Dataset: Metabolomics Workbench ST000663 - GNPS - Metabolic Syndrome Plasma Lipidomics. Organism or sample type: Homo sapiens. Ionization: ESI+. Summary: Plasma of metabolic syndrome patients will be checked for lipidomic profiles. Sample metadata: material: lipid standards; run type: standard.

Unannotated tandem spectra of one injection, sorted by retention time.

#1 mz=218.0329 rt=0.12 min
mz	int
98.971	100.00
183.092	16.00
158.985	15.91
139.993	13.53
116.982	11.51
158.005	10.90
129.048	8.06
201.105	7.82
159.024	7.46
117.015	5.12

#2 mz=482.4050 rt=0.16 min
mz	int
482.412	100.00
283.175	98.93
299.075	31.49
133.083	19.10
89.064	17.97
465.389	17.86
359.945	12.56
357.064	12.51
385.253	9.75
214.961	9.71

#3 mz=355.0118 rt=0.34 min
mz	int
294.971	100.00
247.080	99.13
265.000	94.73
143.075	89.93
201.077	82.53
160.051	52.17
308.992	51.17
190.899	50.27
184.060	42.77
199.059	41.07

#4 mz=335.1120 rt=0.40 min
mz	int
149.024	100.00
275.027	33.95
256.965	32.82

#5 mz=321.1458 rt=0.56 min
mz	int
260.956	100.00
172.943	87.34
218.984	61.64
200.972	49.48
261.121	41.82
203.071	40.10
303.134	35.28
278.971	30.09
147.053	30.03
98.974	24.63

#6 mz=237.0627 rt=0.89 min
mz	int
98.976	100.00
158.996	64.36
195.034	27.12
159.032	20.64
116.965	15.65
177.006	12.66
219.061	9.01
71.952	5.81
219.011	5.63
219.047	5.63

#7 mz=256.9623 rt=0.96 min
mz	int
256.963	100.00
98.976	44.34
214.952	18.29
136.924	14.60
240.146	13.81
198.945	10.06
172.940	9.38
164.079	9.13
239.165	5.51
105.032	5.48

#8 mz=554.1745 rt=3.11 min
mz	int
371.099	100.00
355.070	63.67
223.063	22.61
554.175	19.10
281.051	18.59
266.998	13.33
537.143	8.31
297.081	6.42
207.032	6.26
519.140	4.05

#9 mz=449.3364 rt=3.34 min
mz	int
449.340	100.00
59.063	81.10
256.962	8.25
238.951	5.30
282.939	2.89

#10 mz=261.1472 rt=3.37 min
mz	int
98.975	100.00
99.978	48.39
159.997	38.62
227.172	31.42
160.035	15.08
158.994	15.03
222.893	13.34
222.788	13.33
201.010	12.67
178.011	10.93

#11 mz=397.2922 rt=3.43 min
mz	int
397.294	100.00
149.025	74.76
380.207	74.61
256.963	32.71
234.966	28.69
285.174	22.97
150.026	18.75
216.951	17.53
354.964	12.82
317.024	12.11

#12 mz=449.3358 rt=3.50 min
mz	int
449.339	100.00
59.063	96.83
256.964	16.91
238.955	13.59
344.947	6.53
238.882	5.44
327.016	5.30
282.937	4.93
342.945	4.34
300.965	4.07

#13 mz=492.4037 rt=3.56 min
mz	int
102.129	100.00
475.296	37.18
492.405	34.96
363.172	29.15
419.235	23.73
307.113	17.22
251.045	9.39
475.328	3.12
397.088	2.59
369.018	2.50

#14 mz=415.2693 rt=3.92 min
mz	int
415.270	100.00
232.958	11.53
303.084	10.16
214.951	9.05
256.972	7.71
196.915	6.75
252.900	5.46
302.903	4.78
256.996	4.40
397.283	4.10

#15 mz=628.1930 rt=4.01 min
mz	int
371.101	100.00
355.069	99.27
628.192	65.09
445.119	30.25
223.063	25.20
281.051	20.89
341.017	18.80
266.999	18.04
429.087	16.31
593.161	9.84

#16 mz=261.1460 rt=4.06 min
mz	int
98.975	100.00
158.998	39.60
201.061	39.45
99.980	33.20
141.004	27.71
160.036	27.25
159.032	19.24
140.003	16.99
261.149	14.50
177.009	14.33

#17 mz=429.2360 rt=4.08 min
mz	int
429.240	100.00
383.331	17.81
324.985	12.84
306.959	11.09
341.009	7.31
369.193	6.08
322.905	5.69
59.062	4.56
309.183	1.39
308.915	1.39

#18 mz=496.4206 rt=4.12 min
mz	int
283.176	100.00
414.272	79.37
479.392	77.28
89.060	44.70
479.477	28.48
133.086	25.72
374.037	14.37
177.108	12.36
479.366	12.20
217.957	8.23

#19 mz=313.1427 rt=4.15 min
mz	int
149.023	100.00
91.055	85.21
313.143	49.32
205.091	39.11
295.232	6.84
192.883	6.32
121.030	6.26
252.897	3.62
98.975	3.40
65.041	2.75

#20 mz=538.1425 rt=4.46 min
mz	int
223.063	100.00
281.051	77.59
521.118	38.35
538.147	37.79
207.032	34.03
299.061	28.83
225.044	15.91
297.083	10.25
503.105	7.25
209.011	3.55

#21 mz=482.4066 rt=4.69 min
mz	int
482.410	100.00
283.174	51.86
465.376	21.50
441.299	15.22
89.061	9.62
133.085	8.89
177.116	6.93
317.971	6.46
320.002	4.05
480.863	3.97

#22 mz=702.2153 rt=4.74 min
mz	int
702.211	100.00
355.071	63.09
371.101	60.64
429.089	44.09
445.119	35.06
341.017	25.44
223.062	14.34
281.051	13.16
667.172	8.84
297.080	8.49

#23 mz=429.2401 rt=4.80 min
mz	int
429.235	100.00
341.021	55.42
324.990	14.86
73.046	11.07
278.910	7.86
155.079	5.87
368.982	4.52
172.909	3.10
70.884	2.97
147.067	2.85

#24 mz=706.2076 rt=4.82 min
mz	int
706.210	100.00
357.067	29.49
373.100	23.17
447.119	16.75
431.087	16.43
433.085	16.14
671.173	14.15
449.114	14.00
358.069	13.34
359.067	13.34

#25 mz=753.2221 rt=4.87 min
mz	int
753.224	100.00
69.048	21.79
522.853	8.13
668.086	6.89
649.381	6.79
628.876	6.68
604.953	6.56
588.830	6.47
544.940	6.22
630.809	4.46

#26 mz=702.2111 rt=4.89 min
mz	int
702.212	100.00
355.070	66.70
371.100	64.94
429.089	42.46
445.121	39.70
341.018	24.91
281.051	16.55
223.063	14.01
667.175	13.00
266.999	9.92

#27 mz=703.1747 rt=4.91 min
mz	int
356.071	100.00
355.070	96.06
372.102	95.14
371.101	90.43
430.089	81.56
446.121	80.17
429.091	48.23
445.120	46.76
341.018	45.41
342.018	37.23

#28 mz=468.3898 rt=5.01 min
mz	int
468.389	100.00
283.172	56.54
451.364	32.13
133.086	8.72
89.066	6.34
149.020	6.15
241.894	5.23
127.112	3.79
215.911	2.47

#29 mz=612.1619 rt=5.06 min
mz	int
612.162	100.00
355.069	81.69
281.051	75.15
371.101	55.22
223.063	35.13
297.085	29.13
487.048	19.46
266.992	18.01
601.073	14.42
299.066	12.71

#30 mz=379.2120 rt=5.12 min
mz	int
214.953	100.00
149.025	35.69
232.968	32.71
256.992	21.86
196.948	19.14
249.071	18.46
274.974	16.16
230.902	11.85
319.000	10.44
172.945	10.25

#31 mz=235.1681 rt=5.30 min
mz	int
235.170	100.00
179.111	24.77
57.071	10.17
98.977	7.53
218.102	4.97
193.015	3.51
132.957	0.97

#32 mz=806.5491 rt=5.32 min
mz	int
806.555	100.00
661.467	25.02
184.073	16.35
650.426	6.50
760.546	3.83
650.452	2.36
644.165	2.35
621.424	2.31
416.278	1.89
661.435	1.79

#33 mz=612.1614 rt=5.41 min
mz	int
355.070	100.00
281.051	94.63
612.160	90.92
297.082	57.71
223.063	33.28
299.061	33.08
595.134	30.74
207.031	13.60
373.079	12.62
266.998	6.67

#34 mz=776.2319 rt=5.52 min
mz	int
776.232	100.00
355.070	37.50
371.100	36.38
445.119	20.79
429.089	18.66
741.193	13.95
281.051	13.55
503.108	12.54
341.019	11.36
297.083	5.41

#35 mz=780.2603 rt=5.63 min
mz	int
373.099	100.00
357.068	79.61
745.193	75.68
372.102	43.13
431.085	43.05
447.120	42.43
371.101	41.24
375.098	41.00
374.101	38.98
356.070	38.71

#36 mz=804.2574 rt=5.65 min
mz	int
804.266	100.00
413.268	39.04
503.111	14.10
414.270	13.50
741.158	7.60
759.984	3.85
656.025	3.58
575.830	3.35

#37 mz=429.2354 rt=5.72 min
mz	int
429.232	100.00
368.974	32.45
325.046	17.41
383.333	16.54
194.982	13.48
324.980	8.70
260.896	7.79
102.125	7.32
295.194	6.22

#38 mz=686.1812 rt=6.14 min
mz	int
355.070	100.00
686.182	88.38
371.101	82.62
281.051	22.64
223.063	12.26
266.999	11.41
429.089	11.11
297.082	9.57
373.079	5.92
299.063	4.77

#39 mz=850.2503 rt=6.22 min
mz	int
850.249	100.00
355.069	51.37
371.101	36.01
445.119	23.51
429.088	19.52
815.211	19.47
341.017	12.92
281.051	9.98
503.107	6.55
266.999	4.70

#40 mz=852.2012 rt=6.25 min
mz	int
355.070	100.00
357.068	72.32
817.211	69.39
371.101	66.83
373.099	54.93
356.070	48.41
447.117	40.12
431.088	35.38
372.101	34.76
445.119	29.66

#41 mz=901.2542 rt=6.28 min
mz	int
69.051	100.00
797.983	68.00
69.044	50.00
372.821	46.48

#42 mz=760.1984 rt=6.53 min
mz	int
760.205	100.00
371.102	42.99
355.070	38.79
429.088	16.37
445.119	14.99
341.019	8.22
281.053	7.79
266.999	6.08
223.063	5.16
297.086	4.12

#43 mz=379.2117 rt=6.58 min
mz	int
214.952	100.00
258.946	26.00
149.024	21.91
196.941	12.60
276.950	11.95
172.941	11.80
232.974	10.96
274.986	8.93
256.955	8.63
293.013	6.15

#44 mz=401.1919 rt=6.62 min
mz	int
401.197	100.00
296.954	8.33
88.114	4.53

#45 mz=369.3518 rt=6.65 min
mz	int
266.978	100.00
369.349	35.33
164.954	17.24
182.967	16.41
192.958	9.95
192.971	4.60

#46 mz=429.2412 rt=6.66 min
mz	int
429.239	100.00
383.331	28.34

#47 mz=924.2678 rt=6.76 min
mz	int
924.269	100.00
355.069	35.67
371.101	30.88
429.088	26.39
445.120	18.96
889.228	16.43
341.018	10.24
281.051	6.46
503.107	3.93
519.138	3.74

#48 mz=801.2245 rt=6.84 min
mz	int
801.220	100.00
59.062	15.30
636.898	11.32
392.286	7.78
678.889	7.31
393.287	3.34
728.990	3.03
686.966	2.94
710.195	1.49

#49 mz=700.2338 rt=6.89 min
mz	int
700.236	100.00
371.101	59.96
355.069	54.88
445.120	26.64
281.050	15.03
429.088	14.38
341.017	11.93
223.066	8.64
266.998	8.19
297.083	6.48

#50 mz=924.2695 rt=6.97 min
mz	int
924.269	100.00
355.068	30.20
429.087	18.35
371.103	17.87
889.237	13.59
445.122	12.10
281.052	4.67
519.137	4.23
503.101	4.16
341.016	3.89

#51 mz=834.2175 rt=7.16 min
mz	int
834.217	100.00
371.102	26.78
355.068	23.47
445.120	14.67
429.095	12.90
341.021	10.17
281.052	6.32
223.064	2.38
266.998	2.37
297.082	1.00

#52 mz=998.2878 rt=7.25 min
mz	int
998.288	100.00
371.101	22.84
355.070	21.91
429.088	16.81
445.120	14.71
963.251	12.68
503.107	8.22
341.018	5.78
281.051	5.50
519.139	2.77

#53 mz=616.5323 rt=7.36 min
mz	int
102.128	100.00
616.531	86.33
455.338	5.35
100.112	3.76

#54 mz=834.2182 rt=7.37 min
mz	int
834.220	100.00
355.069	35.03
371.100	34.42
445.122	22.08
429.088	16.36
341.020	10.08
281.051	9.55
266.998	4.56
359.028	3.54
519.138	3.29

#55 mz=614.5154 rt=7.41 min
mz	int
563.340	100.00
281.010	94.13
614.506	69.62
100.114	68.84
282.051	14.14

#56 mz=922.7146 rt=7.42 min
mz	int
515.414	100.00
532.438	67.14
329.216	19.81
391.286	10.96
143.016	5.53
347.222	2.80

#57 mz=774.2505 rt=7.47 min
mz	int
774.253	100.00
371.098	41.75
355.070	36.72
445.120	22.53
429.087	13.89
341.017	10.51
281.051	8.89
297.080	5.37
267.000	2.93
519.132	2.84

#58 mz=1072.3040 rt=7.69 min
mz	int
1072.308	100.00
355.070	19.21
371.101	18.40
429.088	13.12
1037.270	12.72
445.120	11.99
503.107	5.76
341.018	4.45
281.051	4.25
519.138	2.28

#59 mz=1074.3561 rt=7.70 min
mz	int
1039.270	100.00
355.069	85.78
371.101	82.93
429.089	49.90
445.119	46.26
356.069	45.06
373.100	36.45
372.102	35.05
357.068	34.78
447.118	30.42

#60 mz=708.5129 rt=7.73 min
mz	int
708.513	100.00
663.444	85.64
495.266	22.55
551.309	13.88
607.384	7.28
607.358	3.64
607.417	3.64

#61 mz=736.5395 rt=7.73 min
mz	int
736.544	100.00
663.481	25.68
179.002	13.34
641.187	12.62
74.100	4.29

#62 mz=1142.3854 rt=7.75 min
mz	int
1142.369	100.00
1107.308	42.43
88.113	15.39
751.566	4.76
900.094	4.68
1107.274	1.73

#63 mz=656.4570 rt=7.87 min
mz	int
656.464	100.00
591.383	87.26
309.044	45.04
639.445	44.87
327.056	37.08
281.015	15.20
621.444	14.75
609.406	13.62
325.042	13.50
639.417	11.96

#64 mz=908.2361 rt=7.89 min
mz	int
908.237	100.00
355.070	25.17
371.102	23.73
445.121	16.89
429.089	13.00
341.019	7.98
281.051	5.92
519.139	2.91
223.063	2.57
297.081	2.51

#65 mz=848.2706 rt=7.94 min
mz	int
848.272	100.00
355.069	35.47
371.105	29.88
445.118	22.20
429.088	12.04
281.051	9.05
266.995	7.69
341.017	7.42
519.129	6.94
297.086	4.06

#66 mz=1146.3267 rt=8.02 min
mz	int
1146.326	100.00
355.069	16.09
371.101	13.44
429.089	11.60
1111.291	11.47
445.120	9.93
503.107	4.25
341.018	3.18
281.052	3.09
519.138	2.04

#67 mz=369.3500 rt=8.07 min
mz	int
266.980	100.00
164.952	26.54
369.353	15.58
182.965	12.26
192.960	10.82
204.936	3.41
229.197	2.89
308.993	2.79
309.065	2.24
221.011	2.13

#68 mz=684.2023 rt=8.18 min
mz	int
684.201	100.00
429.089	30.08
341.019	18.74
355.068	13.11
221.083	4.96
281.051	4.39
359.028	3.81
267.000	2.64
295.106	2.46
400.984	2.44

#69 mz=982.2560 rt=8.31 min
mz	int
982.256	100.00
371.102	22.22
355.070	19.64
445.120	14.10
429.088	9.99
341.017	5.12
281.051	3.63
519.140	2.98
297.085	2.02
503.105	1.92

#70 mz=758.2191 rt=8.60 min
mz	int
758.221	100.00
281.051	12.54
503.108	11.05
429.087	8.64
341.019	5.51
355.069	4.68
415.037	4.52
299.062	2.86
221.083	2.81
326.966	1.14

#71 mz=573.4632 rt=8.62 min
mz	int
573.467	100.00
59.062	15.20
571.628	10.51
470.946	9.54
384.315	6.46
476.825	2.40

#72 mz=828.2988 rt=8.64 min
mz	int
828.296	100.00
88.114	29.86
243.070	2.61
219.170	2.48

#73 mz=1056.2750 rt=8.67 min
mz	int
1056.274	100.00
371.100	20.52
355.069	16.32
445.118	11.73
429.090	8.80
341.016	3.76
281.052	2.60
503.105	2.39
297.083	1.98
519.132	1.61

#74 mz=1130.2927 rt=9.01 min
mz	int
1130.297	100.00
371.101	15.34
355.071	12.34
445.121	10.25
429.090	7.23
341.019	3.12
281.051	2.71
519.141	2.14
503.107	2.04
297.080	1.04

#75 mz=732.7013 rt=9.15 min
mz	int
732.699	100.00
88.113	13.48
715.578	3.31
715.517	0.66

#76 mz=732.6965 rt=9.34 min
mz	int
732.699	100.00
88.112	14.77
715.494	1.16

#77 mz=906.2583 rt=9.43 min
mz	int
906.257	100.00
429.088	17.64
355.069	13.40
341.017	4.38
221.083	3.74
281.051	3.49
503.105	1.74
889.228	1.54
415.035	1.39
295.104	1.24

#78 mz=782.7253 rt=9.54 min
mz	int
782.715	100.00
88.113	27.56
747.620	22.69
747.635	3.49

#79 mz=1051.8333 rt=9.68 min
mz	int
1051.832	100.00
88.113	15.11
1016.858	3.76
1000.810	3.30
956.573	2.80
963.736	2.53
964.743	2.25
991.674	2.14
998.669	1.72
89.117	1.58

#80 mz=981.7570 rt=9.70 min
mz	int
964.727	100.00
981.759	21.12
656.492	7.63
291.230	5.77
655.490	3.88
292.235	2.41
355.070	2.41
430.085	2.20
963.733	2.03

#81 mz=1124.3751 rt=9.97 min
mz	int
1124.388	100.00
88.113	45.02

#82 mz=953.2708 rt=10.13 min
mz	int
953.273	100.00
355.071	50.98
371.100	50.93
445.120	24.18
429.086	23.74
341.015	17.70
281.052	15.65
372.104	15.59
356.071	15.01
266.999	9.01

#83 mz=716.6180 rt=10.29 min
mz	int
369.352	100.00
716.619	72.51
367.334	38.82
385.348	31.40
656.288	8.74
356.983	8.06
627.255	6.95
627.283	6.95
374.983	6.61
368.171	6.14

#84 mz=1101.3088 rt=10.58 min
mz	int
1101.314	100.00
355.071	24.62
371.103	19.52
429.092	14.64
445.119	12.10
281.054	8.50
341.017	6.40
372.096	4.89
446.111	3.94
356.071	3.52

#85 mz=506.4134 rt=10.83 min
mz	int
116.144	100.00
88.113	22.03
471.213	9.48
341.974	6.05

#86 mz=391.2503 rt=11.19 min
mz	int
149.023	100.00
167.034	16.42
279.159	11.53
113.132	3.52
261.149	3.41
71.087	2.89

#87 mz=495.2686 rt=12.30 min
mz	int
413.266	100.00
495.276	16.11
374.933	6.29
301.143	5.38
434.964	4.00
392.991	3.51
216.947	3.48
434.935	3.39
102.129	3.28
128.957	3.19

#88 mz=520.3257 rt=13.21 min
mz	int
520.333	100.00
503.308	47.22
102.128	8.86
130.155	7.50
133.084	6.07
89.061	4.97

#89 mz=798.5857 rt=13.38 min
mz	int
391.284	100.00
149.023	18.59
798.583	15.91
279.161	6.65
408.312	6.08
167.034	6.02
113.133	2.27

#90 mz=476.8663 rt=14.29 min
mz	int
459.278	100.00
441.318	25.81
133.087	11.33
88.112	9.22
86.096	4.56

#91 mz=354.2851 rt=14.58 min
mz	int
88.113	100.00
354.285	92.56
319.257	29.27
107.967	25.54
103.081	18.72
337.224	15.05
273.264	13.55
59.051	3.15

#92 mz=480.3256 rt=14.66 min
mz	int
88.113	100.00
89.117	33.86
463.378	10.49
445.370	9.19
90.120	4.13
102.128	3.87
281.053	3.50

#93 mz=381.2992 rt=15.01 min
mz	int
381.301	100.00
260.960	17.14
320.951	8.26
216.942	5.44
103.136	4.68
102.128	3.73
298.950	3.19
172.944	2.43
280.095	2.32
88.115	1.73

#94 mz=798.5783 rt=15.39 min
mz	int
391.283	100.00
149.023	18.46
798.588	13.22
279.161	8.37
167.034	6.37
408.309	5.07
261.147	2.97

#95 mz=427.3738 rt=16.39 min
mz	int
102.129	100.00
344.987	82.71
262.980	80.24
88.110	18.58

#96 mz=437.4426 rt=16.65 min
mz	int
256.965	100.00
88.113	26.53
274.976	25.64
377.204	4.14
316.983	3.80
59.061	3.69

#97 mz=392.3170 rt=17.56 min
mz	int
149.023	100.00
150.026	50.15
167.033	13.51
280.162	9.14
168.037	7.04
279.160	4.36
271.939	3.76
113.133	3.27
71.087	3.00
262.151	2.77

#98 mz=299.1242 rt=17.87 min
mz	int
187.000	100.00
299.120	80.13
130.938	77.83
243.064	24.52
96.951	13.39
158.994	9.11
98.976	8.88
153.013	6.31
57.074	4.50
166.950	4.39

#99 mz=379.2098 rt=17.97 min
mz	int
214.952	100.00
318.927	84.33
98.978	46.97
298.953	36.28
172.940	20.70
300.931	18.20
232.959	16.02
362.219	14.98
196.942	14.72
276.876	13.10

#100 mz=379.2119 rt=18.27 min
mz	int
214.953	100.00
256.962	36.25
232.965	31.13
275.015	18.44
258.947	17.90
172.944	16.09
257.003	10.70
196.943	10.41
149.025	8.15
154.934	6.46

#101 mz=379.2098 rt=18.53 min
mz	int
214.954	100.00
256.965	27.56
274.975	18.40
232.965	16.50
172.942	15.32
258.947	13.83
275.012	13.79
149.023	10.16
258.969	9.81
276.962	9.23
